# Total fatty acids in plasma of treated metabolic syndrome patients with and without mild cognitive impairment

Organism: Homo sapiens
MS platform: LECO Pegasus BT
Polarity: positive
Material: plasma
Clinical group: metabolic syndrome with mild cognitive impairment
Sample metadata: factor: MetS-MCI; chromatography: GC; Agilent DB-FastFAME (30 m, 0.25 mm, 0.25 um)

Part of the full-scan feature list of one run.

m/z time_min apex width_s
74.0 4.13 3.0e5 177
74.0 8.37 1.4e4 116
74.0 10.40 4.4e5 25
74.0 13.25 5.6e4 83
69.1 13.25 1.1e4 79
67.1 14.41 8.5e4 49
79.1 18.90 1.4e4 15
67.1 18.90 8.8e3 19
